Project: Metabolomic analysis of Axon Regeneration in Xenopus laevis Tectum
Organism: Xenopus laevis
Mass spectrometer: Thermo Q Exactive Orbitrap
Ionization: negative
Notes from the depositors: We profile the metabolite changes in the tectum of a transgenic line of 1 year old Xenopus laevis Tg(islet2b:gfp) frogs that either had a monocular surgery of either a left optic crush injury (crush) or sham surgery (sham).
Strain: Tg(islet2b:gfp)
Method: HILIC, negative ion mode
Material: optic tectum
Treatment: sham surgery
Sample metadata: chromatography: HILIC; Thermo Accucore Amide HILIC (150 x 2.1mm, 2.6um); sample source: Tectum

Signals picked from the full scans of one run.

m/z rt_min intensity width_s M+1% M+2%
135.030 2.89 7.8e6 8 - -
256.050 2.89 4.2e5 20 - -
91.998 2.93 2.5e6 14 - -
209.056 2.93 3.9e5 112 - -
90.979 2.94 5.4e5 6 - -
162.838 2.94 4.8e5 21 - -
91.025 2.94 3.8e5 7 - -
91.006 2.96 6.6e5 3 - -
82.953 2.98 9.9e5 10 - -
90.993 2.98 7.1e5 8 - -
195.810 3.00 9.7e6 6 - -
200.119 3.00 2.0e6 12 - -
151.025 3.00 1.7e6 6 - -
286.081 3.00 1.2e6 5 - -
208.064 3.00 1.0e6 7 - -
207.836 3.00 5.8e5 18 - -
205.839 3.00 5.7e5 18 - -
172.091 3.00 5.0e5 13 - -
160.842 3.00 4.8e5 5 - -
215.138 3.00 4.3e5 24 - -
137.008 3.01 2.6e6 5 - -
107.993 3.03 7.1e5 14 - -
91.002 3.05 6.6e8 5 - -
91.002 3.07 6.3e8 6 - -
186.103 3.07 1.6e6 8 - -
91.002 3.10 6.6e8 13 - -
82.971 3.10 1.7e6 38 - -
105.018 3.12 3.2e6 13 - -
137.008 3.12 2.0e6 14 - -
90.987 3.13 3.5e5 7 - -
88.003 3.15 5.9e5 32 - -
91.025 3.15 5.9e5 5 - -
91.018 3.15 3.3e5 4 - -
91.026 3.17 4.2e5 4 - -
92.008 3.17 3.8e5 10 - -
178.977 3.17 3.2e5 4 - -
90.993 3.19 8.2e5 13 - -
195.051 3.19 5.8e5 30 - -
91.011 3.20 8.9e5 4 - -
90.993 3.20 6.9e5 6 - -
88.003 3.20 5.5e5 10 - -
90.979 3.22 3.6e5 7 - -
156.056 3.22 3.3e5 5 - -
173.091 3.24 1.0e7 24 - -
195.810 3.24 9.3e6 7 - -
151.025 3.24 3.5e6 14 6 -
186.103 3.24 2.1e6 7 - -
134.864 3.24 1.8e6 17 - -
235.084 3.24 9.7e5 4 - -
208.064 3.24 9.0e5 5 8 -
193.815 3.24 5.9e5 24 - -
172.091 3.24 5.2e5 10 - -
84.008 3.24 3.6e5 6 - -
197.031 3.24 3.5e5 18 - -
214.021 3.24 3.4e5 15 - -
91.002 3.26 6.5e8 6 - -
107.993 3.26 6.6e5 9 - -
135.075 3.27 7.3e5 25 - -
105.018 3.29 3.3e6 9 - -
151.025 3.29 2.5e6 7 - -
776.546 3.31 6.0e5 31 - -
137.008 3.33 1.8e6 4 - -
90.994 3.33 7.6e5 15 - -
91.012 3.33 7.1e5 8 - -
91.011 3.33 4.8e5 15 - -
91.998 3.34 2.6e6 28 - -
91.002 3.38 6.7e8 8 - -
132.867 3.40 2.6e6 22 - -
804.578 3.40 5.4e5 31 - -
91.002 3.43 6.4e8 5 - -
137.008 3.45 1.8e6 21 - -
91.002 3.47 6.9e8 9 - -
105.018 3.47 4.0e6 12 - -
93.007 3.48 6.1e6 28 - -
190.928 3.48 8.2e5 12 - -
89.023 3.48 6.9e5 103 - -
91.002 3.50 7.0e8 8 - -
107.993 3.50 7.7e5 7 - -
80.974 3.52 5.0e6 23 - -
135.075 3.52 8.2e5 8 - -
117.018 3.52 4.9e5 24 - -
91.002 3.54 6.6e8 6 0 1
195.810 3.54 7.4e6 18 - -
132.867 3.54 3.5e6 7 - -
172.092 3.54 4.7e5 10 - -
134.046 3.54 4.5e5 22 - -
82.953 3.55 6.0e5 4 - -
195.810 3.59 1.0e7 5 - -
200.119 3.59 2.5e6 20 - -
186.103 3.59 2.4e6 3 - -
134.864 3.59 2.0e6 7 - -
151.025 3.59 1.4e6 9 - -
134.865 3.59 1.3e6 8 - -
173.084 3.59 1.1e6 24 - -
162.838 3.59 9.2e5 9 - -
172.091 3.59 7.0e5 7 - -
193.815 3.59 6.5e5 20 - -
172.091 3.59 4.6e5 18 - -
91.002 3.61 7.0e8 4 0 -
91.002 3.64 6.9e8 5 0 -
105.018 3.64 4.5e6 13 - -
88.003 3.64 6.1e5 20 - -
80.974 3.66 4.7e6 18 - -
135.075 3.68 8.5e5 13 - -
93.007 3.69 6.4e6 50 - -
190.928 3.69 1.8e6 13 - -
235.926 3.69 1.0e6 5 - -
158.990 3.69 7.3e5 38 - -
205.839 3.69 6.6e5 5 - -
207.836 3.69 5.5e5 12 - -
189.858 3.69 4.7e5 5 - -
134.046 3.69 4.0e5 9 - -
146.938 3.69 3.1e5 15 - -
91.002 3.71 6.9e8 10 - -
84.950 3.71 3.5e5 46 - -
500.279 3.76 4.5e5 17 26 -
172.091 3.76 4.4e5 9 - -
195.810 3.78 8.4e6 9 - -
214.135 3.78 2.8e6 23 - -
186.103 3.78 1.8e6 9 - -
524.279 3.78 1.0e6 24 29 -
88.003 3.78 5.7e5 13 - -
91.002 3.80 6.1e8 4 - -
132.867 3.80 5.5e6 13 - -
82.953 3.80 9.9e5 26 - -
172.083 3.80 6.7e5 21 - -
235.084 3.80 6.3e5 18 - -
91.002 3.83 6.7e8 4 - -
91.002 3.89 6.7e8 5 - -
91.002 3.90 6.3e8 6 - -
134.864 3.92 4.4e6 4 - -
200.119 3.92 2.2e6 8 - -
186.103 3.92 2.2e6 7 - -
190.928 3.92 1.1e6 5 - -
566.347 3.92 6.9e5 21 26 -
193.815 3.92 6.7e5 7 - -
172.091 3.92 6.1e5 8 - -
540.331 3.92 4.8e5 23 - -
612.331 3.92 4.6e5 20 32 -
155.873 3.92 3.1e5 34 - -
91.002 3.94 6.8e8 4 0 -
112.984 3.94 9.9e6 117 - -
178.977 3.94 6.4e5 7 - -
162.982 3.94 5.2e5 4 - -
135.075 3.95 8.4e5 16 - -
91.002 3.97 6.9e8 6 0 -
538.316 3.97 4.8e5 20 34 -
195.810 3.99 7.5e6 5 - -
190.928 3.99 1.2e6 4 - -
193.815 3.99 5.5e5 4 - -
187.860 4.01 7.5e5 25 - -
132.867 4.02 4.6e6 4 - -
91.026 4.02 3.2e5 4 - -
190.928 4.04 1.1e6 12 - -
91.011 4.04 8.2e5 14 - -
80.974 4.06 5.8e6 9 - -
105.018 4.06 5.5e6 10 4 -
134.864 4.06 4.0e6 13 - -
136.862 4.06 1.9e6 40 - -
186.103 4.06 1.9e6 15 - -
200.119 4.06 1.8e6 7 - -
82.953 4.06 8.4e5 4 - -
173.084 4.06 7.5e5 10 - -
136.861 4.06 6.8e5 41 - -
172.083 4.06 6.5e5 12 - -
91.010 4.06 4.7e5 12 - -
256.050 4.06 4.6e5 4 - -
138.859 4.06 3.8e5 10 - -
84.950 4.06 3.6e5 10 - -
208.064 4.08 1.2e6 6 - -
91.002 4.09 6.9e8 7 - -
135.075 4.09 8.8e5 10 - -
103.014 4.09 3.3e5 79 - -
189.931 4.13 7.0e5 20 - -
172.091 4.13 3.5e5 17 - -
105.018 4.16 5.5e6 12 - -
88.003 4.16 5.8e5 37 - -
210.061 4.18 1.5e6 6 - -
193.815 4.18 1.1e6 5 - -
209.068 4.18 6.5e5 12 - -
80.974 4.20 1.0e7 8 - -
91.015 4.20 8.6e5 4 - -
90.990 4.20 8.2e5 5 - -
82.971 4.22 3.5e6 12 - -
91.002 4.23 6.7e8 4 - -
194.103 4.23 1.6e6 4 - -
145.050 4.23 3.6e5 92 - -
195.810 4.25 2.4e7 12 - -
160.841 4.25 8.0e6 14 - -
132.867 4.25 4.4e6 5 - -
257.819 4.25 1.6e6 59 - -
255.822 4.25 1.6e6 58 - -
286.081 4.25 9.2e5 14 - -
198.808 4.25 7.7e5 15 - -
259.816 4.25 5.3e5 23 - -
80.974 4.27 1.1e7 5 2 1
193.815 4.27 1.3e6 10 - -
90.986 4.27 3.9e5 4 - -
162.838 4.29 7.7e6 18 - -
164.835 4.29 2.2e6 20 - -
189.931 4.29 5.9e5 9 - -
91.014 4.29 4.5e5 9 - -
194.103 4.30 1.8e6 5 - -
91.025 4.30 4.1e5 4 - -
129.055 4.30 3.5e5 124 - -
90.987 4.30 3.2e5 6 - -
80.974 4.32 1.3e7 14 - -
82.971 4.32 4.2e6 24 - -
91.011 4.32 1.5e6 5 - -
135.075 4.32 1.0e6 17 - -
90.993 4.32 9.7e5 4 - -
90.994 4.32 8.5e5 6 - -
107.993 4.32 6.8e5 28 - -
89.023 4.32 6.5e5 24 - -
218.093 4.36 6.4e6 20 - -
208.064 4.36 6.1e6 8 - -
162.838 4.36 5.7e6 9 - -
201.802 4.36 4.6e6 26 - -
210.061 4.36 1.9e6 4 - -
196.811 4.36 8.4e5 23 - -
184.074 4.36 7.8e5 9 - -
200.805 4.36 6.0e5 24 - -
84.008 4.36 4.0e5 16 - -
91.002 4.39 7.2e8 16 - -
105.018 4.41 6.0e6 8 - -
184.074 4.41 9.5e5 4 - -
174.045 4.41 3.8e5 28 - -
194.103 4.43 4.9e6 16 - -
137.008 4.43 3.0e6 59 - -
210.061 4.43 1.1e6 4 - -
568.269 4.43 3.3e5 26 - -
186.071 4.43 3.1e5 8 - -
91.002 4.44 7.0e8 3 - -
91.002 4.48 6.9e8 3 - -
160.841 4.48 4.3e6 6 - -
75.007 4.50 7.8e5 146 - -
105.018 4.51 6.2e6 6 - -
162.838 4.51 3.9e6 10 - -
90.993 4.51 1.2e6 5 - -
91.011 4.51 8.1e5 13 - -
90.979 4.51 5.7e5 7 - -
195.106 4.51 3.8e5 23 - -
91.002 4.55 7.1e8 8 2 -
80.974 4.55 1.2e7 5 - -
91.002 4.57 6.7e8 5 2 -
132.867 4.58 2.0e6 15 - -
197.807 4.60 4.7e7 48 - -
195.810 4.60 3.6e7 29 - -
199.805 4.60 2.3e7 36 - -
218.093 4.60 5.8e6 15 - -
201.802 4.60 4.9e6 6 3 -
173.091 4.60 4.4e6 34 - -
207.836 4.60 3.6e6 42 - -
184.074 4.60 8.4e5 12 - -
90.994 4.60 8.4e5 7 - -
189.931 4.60 7.7e5 19 - -
221.852 4.60 7.5e5 4 - -
84.008 4.60 6.6e5 4 - -
90.986 4.60 3.1e5 12 - -
93.007 4.62 6.0e6 6 - -
160.841 4.62 5.2e6 16 - -
190.928 4.62 1.6e6 37 - -
90.991 4.62 3.9e5 13 - -
135.075 4.64 9.8e5 15 - -
82.971 4.65 3.4e6 5 - -
90.979 4.65 6.2e5 4 - -
91.025 4.65 4.1e5 5 - -
93.007 4.67 6.2e6 7 - -
203.799 4.69 3.7e5 40 - -
146.938 4.69 3.1e5 60 - -
91.002 4.72 7.1e8 8 - -
105.018 4.72 6.3e6 13 4 -
158.990 4.74 5.2e5 42 - -
189.931 4.76 6.9e5 12 - -
91.002 4.77 6.5e8 7 0 -
164.835 4.77 1.5e6 17 - -
89.023 4.77 5.2e5 24 - -
105.018 4.79 6.9e6 4 - -
82.971 4.81 3.7e6 9 - -
137.008 4.81 3.1e6 14 - -
90.993 4.81 7.5e5 19 - -
80.974 4.83 1.1e7 17 - -
105.018 4.84 6.1e6 5 - -
218.093 4.84 5.4e6 4 - -
174.955 4.84 3.5e5 59 - -
90.979 4.84 3.5e5 10 - -
91.002 4.88 6.8e8 16 - -
93.007 4.88 6.0e6 10 - -
91.002 4.90 6.4e8 7 - -
82.971 4.90 3.1e6 16 - -
186.103 4.90 7.7e5 10 - -
158.846 4.90 6.0e5 15 - -
164.102 4.91 4.5e5 17 - -
91.011 4.93 7.3e5 10 - -
190.928 4.97 1.2e6 12 - -
91.008 4.97 5.0e5 12 - -
91.012 4.98 6.0e5 5 - -
90.979 4.98 4.5e5 6 - -
90.997 4.98 4.0e5 7 - -
90.994 5.02 4.6e5 10 - -
90.993 5.04 8.8e5 12 - -
91.011 5.04 7.6e5 9 - -
91.010 5.04 5.1e5 5 - -
172.087 5.05 3.7e7 12 11 -
195.810 5.05 3.0e7 5 - -
162.838 5.05 1.1e7 26 - -
208.064 5.05 6.5e6 4 10 30
132.867 5.05 4.9e6 8 - -
205.839 5.05 3.8e6 4 2 101
164.835 5.05 2.9e6 4 - -
134.865 5.05 2.3e6 15 - -
193.815 5.05 2.1e6 5 - -
219.855 5.05 1.3e6 4 - -
221.852 5.05 1.3e6 4 - -
209.834 5.05 1.3e6 4 - -
186.103 5.05 9.3e5 4 - -
286.081 5.05 8.1e5 5 - -
158.846 5.05 7.4e5 10 - -
256.050 5.05 6.2e5 4 - -
91.012 5.05 4.4e5 4 - -
223.849 5.05 3.5e5 4 - -
235.926 5.05 3.0e5 5 - -
112.985 5.07 6.4e6 20 - -
134.864 5.07 2.7e6 5 - -
190.928 5.07 1.7e6 15 - -
130.050 5.07 4.5e5 20 - -
189.931 5.07 4.5e5 16 - -
80.974 5.09 7.0e6 5 - -
128.959 5.09 4.9e5 5 - -
91.002 5.11 5.0e8 4 - -
173.091 5.11 1.7e6 8 - -
91.002 5.14 4.7e8 5 - -
93.007 5.14 4.2e6 8 - -
128.959 5.14 2.9e6 4 - -
208.064 5.16 3.4e6 4 - -
172.867 5.16 6.0e5 7 - -
91.002 5.18 4.2e8 10 - -
160.841 5.18 1.4e7 14 - -
164.835 5.18 4.5e6 7 2 10
134.864 5.18 4.3e6 15 - -
136.862 5.18 1.9e6 8 - -
170.870 5.18 1.1e6 7 - -
136.861 5.18 6.7e5 15 - -
163.839 5.18 3.8e5 5 - -
180.899 5.18 3.7e5 22 - -
173.084 5.18 3.1e5 9 - -
132.867 5.21 4.9e6 9 - -
105.018 5.21 3.2e6 7 - -
91.002 5.23 3.2e8 6 - -
128.959 5.25 6.3e6 9 3 8
118.930 5.25 6.8e5 14 - -
91.002 5.28 2.4e8 5 - -
218.093 5.33 2.0e6 4 - -
173.091 5.33 1.0e6 6 - -
200.119 5.33 3.2e5 6 - -
91.002 5.40 1.5e8 4 0 1
172.087 5.42 2.0e7 10 - -
128.959 5.42 5.1e6 4 3 8
132.867 5.42 4.3e6 6 - -
92.006 5.42 3.4e6 6 - -
112.985 5.42 3.3e6 6 - -
134.864 5.42 2.0e6 4 - -
80.974 5.42 1.8e6 5 1 34
134.865 5.42 1.3e6 4 - -
160.841 5.42 5.2e5 6 - -
162.838 5.42 5.0e5 5 - -
225.062 5.42 4.9e5 10 9 -
214.135 5.42 4.4e5 10 - -
200.119 5.42 3.9e5 7 - -
179.056 5.42 3.1e5 7 5 -
91.002 5.44 1.4e8 4 0 1
92.006 5.53 3.4e5 4 - -
132.867 5.56 8.6e6 3 - -
190.928 5.56 8.9e5 4 4 5
105.018 5.56 7.2e5 4 5 -
186.103 5.56 6.8e5 3 12 -
172.087 5.58 3.2e7 4 - -
132.867 5.58 9.3e6 3 - -
112.985 5.58 5.9e6 4 2 1
208.065 5.58 2.7e6 4 9 33
128.959 5.58 2.4e6 4 2 -
215.033 5.58 1.1e6 4 7 35
225.062 5.58 1.1e6 4 9 -
160.841 5.58 7.6e5 5 - -
162.839 5.58 6.6e5 5 - -
214.135 5.58 6.6e5 4 15 -
200.119 5.58 5.8e5 4 15 -
170.870 5.58 5.6e5 4 - -
180.899 5.58 5.4e5 4 3 32
179.056 5.58 4.5e5 4 8 -
221.053 5.58 4.5e5 4 - -
125.899 5.58 4.4e5 4 - -
138.859 5.58 3.9e5 4 - -
286.082 5.58 3.8e5 4 13 -
172.867 5.58 3.6e5 4 - -
118.930 5.58 3.5e5 5 - -
173.085 5.58 3.3e5 4 11 -
91.002 5.60 7.8e7 5 0 1
134.864 5.60 4.4e6 5 - -
218.093 5.60 3.4e6 4 12 -
